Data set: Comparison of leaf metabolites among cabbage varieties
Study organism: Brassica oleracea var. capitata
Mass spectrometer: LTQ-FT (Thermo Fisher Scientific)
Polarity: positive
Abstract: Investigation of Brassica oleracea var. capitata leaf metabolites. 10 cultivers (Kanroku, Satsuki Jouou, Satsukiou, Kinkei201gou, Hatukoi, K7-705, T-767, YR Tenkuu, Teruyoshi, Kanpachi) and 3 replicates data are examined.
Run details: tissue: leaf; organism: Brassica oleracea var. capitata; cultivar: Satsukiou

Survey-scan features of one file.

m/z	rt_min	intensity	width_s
381.035	49.97	3.9e4	10
1124.722	49.97	3.4e4	17
1125.762	49.97	9.0e3	48
1119.770	49.97	7.1e3	21
430.371	50.01	1.2e4	43
728.365	50.01	1.1e4	29
574.492	50.01	7.4e3	8
1083.609	50.01	7.3e3	12
741.524	50.04	7.5e3	10
726.480	50.04	7.2e3	19
729.526	50.07	1.6e4	142
494.120	50.07	7.1e3	21
1118.573	50.07	6.5e3	10
726.325	50.10	1.4e4	23
610.296	50.10	1.1e4	21
810.437	50.10	1.0e4	40
237.187	50.10	8.8e3	36
628.171	50.10	7.6e3	78
376.055	50.10	6.4e3	35
309.992	50.10	4.4e3	15
986.605	50.13	3.4e4	19
1140.576	50.13	1.2e4	108
850.252	50.13	1.2e4	52
540.594	50.13	6.5e3	29
726.525	50.13	5.4e3	15
740.523	50.17	1.6e4	89
512.416	50.17	1.6e4	13
759.573	50.20	2.3e4	92
1104.707	50.20	1.0e4	50
818.915	50.20	9.1e3	13
378.018	50.23	1.7e4	31
781.518	50.26	1.2e4	42
235.165	50.26	9.0e3	12
782.560	50.29	1.7e4	29
643.589	50.29	1.1e4	23
266.232	50.29	1.0e4	10
1340.837	50.32	2.2e4	35
1495.767	50.32	2.0e4	129
758.533	50.32	9.9e3	35
828.576	50.32	9.4e3	17
1100.714	50.36	3.7e4	172
780.539	50.36	2.9e4	15
780.515	50.36	2.3e4	80
1442.039	50.36	1.3e4	23
1014.793	50.36	1.1e4	19
1083.688	50.39	4.3e4	260
640.287	50.39	1.0e4	71
497.111	50.39	1.0e4	33
1084.518	50.39	7.7e3	25
1140.860	50.39	6.3e3	14
1341.840	50.42	1.7e4	25
1125.620	50.42	1.5e4	17
235.186	50.42	1.1e4	19
1093.845	50.42	9.8e3	25
810.939	50.42	6.6e3	15
758.570	50.45	4.1e4	112
376.022	50.45	2.4e4	25
1464.121	50.45	1.9e4	15
1441.036	50.45	1.6e4	23
1146.756	50.45	1.0e4	27
727.332	50.45	6.8e3	13
609.237	50.45	6.4e3	8
1176.695	50.48	1.9e4	25
1134.748	50.48	1.2e4	42
1101.763	50.52	1.3e4	19
1139.567	50.52	1.1e4	12
1114.845	50.52	1.0e4	12
1136.829	50.52	9.9e3	15
308.000	50.55	3.5e4	46
377.037	50.55	2.6e4	104
781.542	50.55	1.2e4	33
770.520	50.55	8.6e3	13
754.545	50.58	1.6e4	23
1176.194	50.58	1.6e4	15
1085.695	50.58	1.2e4	14
612.208	50.58	1.1e4	10
1102.615	50.58	1.1e4	59
818.915	50.58	1.1e4	14
381.042	50.61	7.9e3	48
382.038	50.61	7.7e3	63
1101.555	50.61	6.3e3	27
378.018	50.65	2.1e4	27
782.560	50.65	1.9e4	21
1093.843	50.65	1.4e4	14
430.371	50.65	1.3e4	63
1138.846	50.65	8.6e3	62
469.354	50.68	2.1e4	14
780.574	50.68	1.1e4	65
610.211	50.68	9.7e3	10
540.591	50.68	7.1e3	12
1132.652	50.68	6.0e3	10
1065.638	50.74	1.6e4	65
1023.784	50.74	1.4e4	17
381.026	50.74	9.5e3	29
701.475	50.74	8.7e3	15
266.232	50.78	1.3e4	29
733.601	50.78	7.0e3	17
768.563	50.81	4.6e4	32
223.524	50.81	1.1e4	15
1139.854	50.81	8.3e3	15
725.470	50.81	6.9e3	25
1316.743	50.84	2.3e4	109
1092.841	50.84	1.5e4	69
589.482	50.84	1.5e4	23
1124.510	50.84	7.6e3	11
1318.758	50.87	2.3e4	136
736.492	50.87	2.3e4	32
1294.760	50.87	1.9e4	30
794.506	50.87	1.8e4	9
998.769	50.87	1.5e4	34
223.525	50.87	1.1e4	56
828.576	50.87	1.0e4	44
728.365	50.87	9.7e3	33
818.914	50.87	8.9e3	15
611.170	50.87	8.8e3	11
1124.722	50.93	3.9e4	65
309.998	50.93	3.0e4	102
738.479	50.93	1.9e4	11
702.536	50.93	1.6e4	36
729.447	50.93	1.2e4	30
266.232	50.93	1.1e4	9
1220.786	50.93	8.5e3	19
724.521	50.93	6.9e3	15
628.172	50.93	6.8e3	29
308.000	50.96	3.9e4	19
1317.754	50.96	3.5e4	48
1019.750	50.96	2.5e4	42
1118.652	50.96	1.9e4	185
376.022	50.96	1.9e4	28
1038.793	50.96	1.8e4	23
1101.633	50.96	1.4e4	151
702.481	50.96	6.4e3	11
726.390	50.96	6.2e3	34
1021.767	50.99	1.7e4	38
235.173	50.99	1.2e4	9
1123.792	50.99	1.1e4	27
829.660	50.99	1.0e4	26
1127.691	50.99	8.5e3	19
726.467	50.99	7.0e3	17
724.509	50.99	6.6e3	23
382.029	51.03	4.0e4	92
997.766	51.06	2.4e4	63
737.495	51.06	1.5e4	34
537.149	51.06	9.8e3	32
470.357	51.09	1.6e4	57
703.213	51.09	1.1e4	30
810.437	51.09	9.2e3	30
828.657	51.12	1.9e4	34
1139.570	51.12	1.5e4	52
1039.796	51.12	1.3e4	42
726.478	51.12	7.7e3	32
556.172	51.12	7.2e3	11
709.453	51.12	4.7e3	11
1293.756	51.15	1.8e4	159
850.251	51.15	1.6e4	34
497.111	51.15	1.2e4	48
378.053	51.15	6.1e3	17
336.325	51.18	3.1e4	15
309.997	51.18	2.9e4	13
1037.780	51.18	1.7e4	84
235.173	51.18	1.2e4	25
1015.795	51.25	1.7e4	36
235.165	51.25	4.6e3	14
308.000	51.28	3.6e4	12
1315.740	51.28	3.0e4	162
658.510	51.28	1.9e4	48
223.527	51.28	1.1e4	17
657.264	51.28	1.1e4	10
1372.382	51.28	9.2e3	15
796.521	51.31	4.1e4	10
366.272	51.31	1.4e4	19
249.206	51.31	8.3e3	46
732.580	51.34	3.5e4	25
380.041	51.34	2.7e4	75
726.344	51.34	1.1e4	17
1040.812	51.34	9.1e3	33
378.018	51.38	1.7e4	19
608.268	51.38	1.3e4	39
1101.614	51.38	1.2e4	29
777.234	51.38	9.8e3	35
1062.511	51.38	9.3e3	19
1139.696	51.38	8.9e3	19
308.000	51.41	4.1e4	8
1340.838	51.41	2.0e4	29
1176.695	51.44	2.0e4	25
1119.653	51.44	1.4e4	123
1320.774	51.47	1.5e4	99
1101.767	51.47	1.0e4	61
309.997	51.51	3.4e4	21
733.530	51.51	1.7e4	29
1464.122	51.51	1.2e4	12
724.454	51.51	8.1e3	18
614.484	51.54	1.5e4	44
1014.793	51.57	1.5e4	58
1119.658	51.60	1.3e4	37
1102.615	51.60	6.5e3	27
1083.609	51.60	6.2e3	27
1126.626	51.60	4.6e3	21
1036.777	51.64	2.1e4	90
796.594	51.64	1.6e4	34
